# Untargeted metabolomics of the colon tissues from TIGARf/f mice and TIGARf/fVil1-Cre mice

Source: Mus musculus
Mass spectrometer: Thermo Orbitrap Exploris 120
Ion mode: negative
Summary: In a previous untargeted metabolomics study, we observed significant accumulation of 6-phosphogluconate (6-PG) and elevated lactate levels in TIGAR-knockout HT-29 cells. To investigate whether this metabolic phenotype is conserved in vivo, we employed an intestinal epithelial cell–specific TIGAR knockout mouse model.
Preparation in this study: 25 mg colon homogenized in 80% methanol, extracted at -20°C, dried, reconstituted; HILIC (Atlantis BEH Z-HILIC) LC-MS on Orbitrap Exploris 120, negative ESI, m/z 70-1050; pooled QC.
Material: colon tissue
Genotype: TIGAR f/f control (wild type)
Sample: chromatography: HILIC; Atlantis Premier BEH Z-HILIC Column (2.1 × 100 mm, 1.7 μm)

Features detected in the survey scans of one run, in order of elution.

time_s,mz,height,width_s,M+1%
216,99.009,5.4e5,4,4
216,146.966,3.0e6,6,-
216,168.989,9.7e5,2,4
216,121.944,4.0e5,7,-
216,111.020,1.5e6,1,-
216,116.972,3.2e5,2,-
217,173.009,6.6e5,3,-
217,111.020,3.0e6,1,-
217,217.003,4.4e5,10,-
217,126.905,3.2e5,3,-
218,372.029,3.2e5,3,11
218,287.052,1.6e6,4,12
219,116.972,4.5e5,3,-
219,112.923,8.7e5,2,-
219,130.087,4.6e5,6,-
219,173.009,6.4e5,2,-
219,156.912,4.6e5,5,-
219,305.023,3.2e5,4,-
220,71.014,4.5e5,2,5
220,87.045,4.0e5,2,-
220,142.999,8.8e5,2,-
220,143.991,4.6e5,2,-
220,215.033,8.8e5,2,8
220,105.019,5.9e5,1,-
220,367.105,5.5e5,2,15
220,126.905,3.3e5,2,-
220,87.009,3.1e5,4,-
221,103.004,5.7e5,2,-
221,179.056,4.9e5,3,7
221,83.025,9.5e5,2,4
221,187.109,3.0e6,1,8
221,71.014,6.1e5,1,-
221,187.072,6.1e5,2,-
221,101.024,4.7e5,2,-
221,85.029,4.7e5,2,-
221,113.024,3.9e5,2,-
221,119.017,3.5e5,1,-
221,217.119,1.7e6,2,10
221,510.183,1.5e6,1,21
221,221.031,5.3e5,1,-
221,262.093,3.6e5,1,-
222,320.997,5.4e5,2,8
222,132.946,4.6e5,1,-
222,418.974,3.6e5,2,14
222,158.989,2.7e6,1,-
222,111.020,5.3e5,4,-
223,338.969,4.6e5,3,-
223,436.946,5.4e5,5,13
223,632.900,6.2e5,10,-
223,826.856,6.5e5,9,-
223,330.898,4.7e5,6,-
224,158.995,1.1e6,2,-
224,156.986,9.6e5,1,-
224,187.001,5.8e5,5,-
224,132.946,1.2e6,5,-
224,156.987,8.6e5,2,-
224,720.808,3.7e5,5,-
224,588.834,9.1e5,9,-
224,426.877,6.2e5,5,-
224,524.854,4.0e5,6,-
224,728.879,1.2e6,10,16
225,328.901,1.0e6,5,-
225,134.943,4.4e5,5,-
225,828.854,4.3e5,8,-
225,883.768,3.2e5,5,-
225,652.871,3.4e5,5,-
225,818.785,3.1e5,6,-
225,552.894,1.9e6,5,18
226,846.826,2.3e6,4,-
226,990.794,3.4e5,4,-
226,71.875,2.2e6,5,-
226,72.098,9.5e5,4,-
226,142.975,8.6e5,5,-
226,338.929,8.6e5,4,-
226,1042.781,7.6e5,4,28
226,93.648,6.3e5,4,-
226,436.906,5.8e5,4,-
226,335.930,5.1e5,5,-
226,632.860,4.9e5,4,-
226,534.883,4.7e5,5,-
226,526.852,4.5e5,2,-
226,428.875,3.9e5,6,-
226,624.829,3.8e5,3,-
226,455.921,3.5e5,3,-
226,139.976,1.0e6,3,-
226,82.984,5.4e5,4,-
226,924.833,4.0e5,9,-
226,629.860,3.8e5,4,-
226,1038.783,2.5e6,4,38
226,82.762,1.1e6,5,-
226,847.829,4.8e5,4,-
226,433.906,3.8e5,5,-
227,944.803,1.5e6,4,34
227,201.071,1.2e6,5,-
227,622.831,4.6e5,5,-
227,531.883,3.6e5,4,-
227,203.087,2.7e6,5,-
227,454.917,1.9e6,5,-
227,356.940,1.6e6,5,15
227,848.825,4.2e5,4,-
227,730.838,3.4e5,4,-
227,686.811,1.5e6,9,-
227,688.809,7.4e5,4,-
227,156.997,3.9e5,4,-
228,784.788,1.2e6,9,20
228,980.741,7.3e5,7,33
228,490.857,3.1e5,6,-
228,882.765,9.9e5,9,-
228,408.911,8.1e5,8,-
228,884.763,6.7e5,9,14
228,730.877,5.7e5,9,-
228,604.865,4.8e5,5,-
228,532.925,1.5e6,11,12
229,630.902,1.5e6,11,-
229,506.888,5.0e5,9,-
229,590.832,4.3e5,6,-
229,179.056,1.0e6,1,-
229,112.052,3.4e5,8,-
229,434.948,2.5e6,12,-
229,310.934,6.2e5,10,-
230,336.971,3.1e6,13,9
230,89.024,2.9e6,4,-
230,238.994,2.0e6,4,7
230,534.923,4.1e5,6,-
231,157.994,1.6e6,1,-
231,179.056,2.8e6,2,-
231,238.994,1.8e6,4,-
231,157.994,1.5e6,3,-
231,102.056,4.6e5,4,-
232,142.020,4.4e5,6,-
232,168.989,9.5e5,4,-
232,159.965,4.4e5,8,-
232,83.025,3.5e5,3,-
233,161.046,4.3e5,2,-
233,223.020,3.2e5,7,-
233,418.974,3.6e5,5,-
233,159.078,3.5e5,4,9
233,320.997,4.6e5,7,11
233,201.124,4.2e5,4,12
233,112.923,3.3e5,2,-
233,173.093,6.1e5,2,-
233,242.044,3.2e5,5,-
234,130.051,1.1e6,1,-
234,105.019,1.0e6,2,5
234,143.035,5.1e5,1,-
234,125.018,4.0e5,4,-
234,132.067,3.6e5,5,-
234,168.989,8.8e5,1,5
234,75.009,1.0e6,2,-
234,166.029,5.8e5,2,-
234,145.014,3.6e5,2,-
234,159.965,3.2e5,3,-
235,163.025,6.9e5,5,-
235,119.017,3.6e5,3,-
235,124.007,3.4e5,2,-
235,105.019,1.0e6,2,-
235,99.009,6.0e5,2,-
236,166.029,6.5e5,2,-
236,119.017,5.4e5,3,-
236,161.046,2.6e6,9,-
236,103.004,1.7e6,4,-
236,83.025,8.0e5,6,-
236,217.003,3.5e5,11,-
236,143.035,1.1e6,8,8
236,146.082,9.8e5,3,10
236,282.968,4.5e5,4,-
237,168.989,9.8e5,3,-
237,71.014,6.9e5,2,-
237,75.009,1.7e6,3,-
237,212.054,7.2e5,3,8
237,221.031,7.1e5,5,-
237,228.028,6.0e5,4,-
237,99.045,3.7e5,7,-
237,103.004,2.0e6,1,-
237,299.065,3.4e5,2,21
238,88.040,6.4e5,1,-
238,203.104,5.2e5,4,-
238,75.009,1.9e6,1,-
238,293.022,1.7e6,1,12
238,168.989,9.2e5,7,-
238,221.984,7.4e5,2,-
238,224.959,5.6e5,2,-
238,131.083,4.2e5,2,-
238,215.029,3.2e5,2,-
238,85.004,3.2e5,5,-
238,163.025,1.8e6,4,-
238,115.004,1.4e6,1,-
238,342.026,1.1e6,2,10
238,277.048,8.6e5,1,-
238,128.035,7.2e5,4,-
238,87.009,6.4e5,4,-
238,139.051,4.1e5,3,-
239,79.957,3.1e6,1,-
239,326.053,8.5e5,1,-
239,208.985,7.2e5,1,-
239,206.010,4.6e5,2,-
239,73.029,4.3e5,7,-
239,125.011,2.8e6,1,17
239,165.040,1.6e6,1,-
239,191.020,1.1e6,1,-
